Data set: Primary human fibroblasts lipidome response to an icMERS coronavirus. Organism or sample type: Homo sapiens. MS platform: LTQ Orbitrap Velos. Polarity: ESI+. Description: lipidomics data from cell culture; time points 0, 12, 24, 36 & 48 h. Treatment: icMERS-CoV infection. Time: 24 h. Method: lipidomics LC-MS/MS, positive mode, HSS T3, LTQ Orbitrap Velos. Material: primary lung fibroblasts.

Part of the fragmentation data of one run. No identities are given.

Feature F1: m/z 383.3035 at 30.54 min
109.052 15
151.124 21
175.129 8
211.171 19
228.201 13
239.127 9
243.292 9
247.253 15
257.223 19
267.259 23
309.310 18
323.312 32
327.180 22
337.295 10
341.304 17
353.424 12
365.274 100
366.272 28

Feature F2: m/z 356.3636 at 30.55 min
128.953 18
148.920 11
159.820 12
255.943 12
282.315 40
286.009 24
288.294 12
295.298 35
296.331 34
310.311 17
318.739 13
338.346 97
338.374 100

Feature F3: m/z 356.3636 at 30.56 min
97.089 5
192.127 4
198.085 2
244.238 8
254.136 2
280.276 2
282.142 7
295.170 15
320.363 3
338.393 100
339.322 13
340.084 3

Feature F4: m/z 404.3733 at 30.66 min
104.992 4
128.954 4
137.018 28
138.022 5
214.810 2
263.796 2
280.285 2
299.778 2
329.243 16
330.246 100
349.978 2

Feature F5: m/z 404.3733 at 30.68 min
136.991 19
138.022 4
255.119 2
263.074 3
274.212 2
329.308 19
330.271 100
331.225 7
333.180 3
341.070 4
359.240 5
361.147 2
362.286 4
369.251 3
372.414 2
386.451 25
387.342 15

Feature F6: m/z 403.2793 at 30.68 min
137.019 22
329.242 100
403.280 11

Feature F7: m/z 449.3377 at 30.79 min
123.106 5
197.018 5
205.155 7
321.335 4
330.739 5
331.346 5
337.197 9
349.375 7
364.240 5
376.421 7
389.200 16
391.231 15
393.271 26
403.469 10
404.459 4
413.205 11
431.405 100
432.390 19

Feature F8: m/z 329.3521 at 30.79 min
98.984 100
138.133 7
156.172 8
174.993 28
176.991 8
203.145 10
226.886 29
244.932 10
268.263 14
301.971 9
311.167 14

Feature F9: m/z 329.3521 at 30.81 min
104.977 11
174.991 24
176.956 12
201.157 8
205.126 10
209.089 26
213.079 8
251.041 50
253.007 100
253.885 9
255.155 14
268.265 30
269.244 11
270.084 11
273.166 8
284.286 18
311.253 42
312.044 14

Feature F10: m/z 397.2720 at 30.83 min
110.083 6
111.137 5
139.149 6
141.172 10
179.128 6
184.998 6
271.034 13
283.255 6
309.384 8
323.321 48
337.324 21
339.224 9
341.374 14
353.346 6
355.272 7
378.425 7
379.408 100
380.364 13

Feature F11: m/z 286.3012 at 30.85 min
81.050 8
103.049 10
128.125 9
128.925 11
130.174 8
154.166 6
159.916 8
164.198 11
177.197 6
194.106 13
202.040 14
207.083 5
224.219 14
226.186 49
244.291 27
245.051 20
258.261 8
269.273 100

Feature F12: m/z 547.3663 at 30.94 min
263.126 10
313.094 17
385.353 14
417.292 14
435.333 10
463.083 15
473.340 17
487.458 68
488.505 24
489.394 40
490.255 11
503.090 12
503.742 15
511.731 18
524.964 11
529.451 100
530.470 98
539.021 18

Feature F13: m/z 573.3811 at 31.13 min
265.227 10
283.231 12
430.777 9
455.108 10
485.451 12
488.260 22
495.847 10
496.998 14
502.531 18
513.124 21
514.367 22
515.533 18
517.256 39
536.603 13
543.295 19
554.510 21
555.512 100
556.548 35

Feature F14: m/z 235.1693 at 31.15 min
111.080 6
118.103 100
121.013 4
131.102 5
137.084 21
149.148 3
173.222 5
175.144 11
179.198 13
189.049 5
193.128 12
203.259 5

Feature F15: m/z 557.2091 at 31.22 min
183.103 14
340.051 14
538.438 7
539.585 34
540.286 100
548.906 2

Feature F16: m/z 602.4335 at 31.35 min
471.183 11
515.464 85
517.594 17
518.412 12
519.762 16
539.208 13
542.488 25
543.516 12
546.542 21
555.499 30
557.037 13
558.528 22
566.789 13
567.518 17
584.445 100
585.462 44
593.824 68
594.610 11

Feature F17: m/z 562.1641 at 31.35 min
128.953 4
271.130 3
361.284 100
362.289 21
379.293 4
403.202 14
404.206 38
405.209 18
459.271 8
460.269 50
461.272 22
491.444 3
501.414 4
503.851 3
516.333 17
517.335 12
562.163 19

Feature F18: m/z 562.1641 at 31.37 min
361.376 38
362.443 8
502.551 3
515.358 7
516.456 73
517.453 100
543.617 6
544.734 7
545.616 4

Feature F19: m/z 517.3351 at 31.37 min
347.140 4
348.144 12
349.146 15
403.203 8
404.206 59
405.209 100
460.269 13
461.272 53
517.333 9

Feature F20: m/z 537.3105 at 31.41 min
131.022 7
235.186 8
281.046 17
295.238 8
299.227 8
309.340 7
339.313 8
415.329 19
435.419 7
477.436 23
479.307 21
492.431 7
501.500 17
504.161 67
518.755 9
519.459 72
520.250 100
529.576 8

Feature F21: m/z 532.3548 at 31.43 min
371.451 14
387.270 11
413.367 25
420.510 16
446.899 17
447.664 19
465.474 21
473.465 59
474.457 16
475.329 32
476.376 81
477.191 11
481.430 13
487.502 11
496.703 17
497.387 11
514.522 100
515.427 80

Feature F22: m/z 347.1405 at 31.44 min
197.036 11
291.078 100
347.140 97

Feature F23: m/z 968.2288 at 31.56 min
339.984 12
566.210 3
593.282 3
594.264 100
594.917 3
611.322 3
612.250 51
908.305 3
951.190 4

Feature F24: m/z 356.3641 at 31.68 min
90.125 20
214.254 9
227.155 11
267.107 8
269.229 10
292.318 16
294.367 12
296.361 10
298.047 17
299.261 9
301.357 7
311.307 40
312.358 12
313.338 8
324.377 45
328.274 13
338.390 100
339.335 61

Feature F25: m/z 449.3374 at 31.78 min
123.031 8
137.038 4
364.053 6
373.287 6
375.305 7
376.381 14
389.310 47
390.321 5
392.442 4
393.282 6
403.491 8
404.301 15
405.186 8
407.407 10
408.284 5
421.511 5
431.427 100
432.425 13

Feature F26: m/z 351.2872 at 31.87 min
111.134 10
123.058 10
137.049 13
139.114 6
149.042 10
151.120 9
165.080 14
175.102 6
225.052 8
267.074 10
281.256 7
291.224 9
295.192 9
305.313 10
315.292 11
321.794 6
333.371 100
334.308 14

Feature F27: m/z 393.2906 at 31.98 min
71.028 18
113.042 26
114.073 17
148.954 73
149.953 67
150.942 46
167.015 15
167.977 16
169.015 12
261.169 4
262.070 12
263.128 13
279.220 14
280.146 67
281.153 100
335.407 19
375.319 35
376.332 24

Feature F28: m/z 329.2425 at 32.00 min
99.066 7
171.047 9
175.039 20
189.112 11
209.163 9
219.138 27
243.187 9
250.995 50
253.039 100
255.129 20
257.293 7
268.268 17
269.225 11
273.111 13
283.267 14
299.323 8
311.279 67
312.266 7

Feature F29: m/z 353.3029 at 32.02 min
97.109 7
109.100 8
123.133 11
125.137 7
177.227 8
191.242 15
193.199 9
223.212 8
265.185 9
267.324 7
277.326 9
279.278 7
293.284 9
297.258 14
311.358 8
317.378 46
335.326 100
336.383 21

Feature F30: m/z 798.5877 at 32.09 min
128.861 6
148.942 4
149.171 4
164.921 11
166.840 4
184.073 100
207.998 12
211.066 4
238.154 5
285.052 4
352.379 4
595.459 5
624.187 4
675.972 5
739.550 9
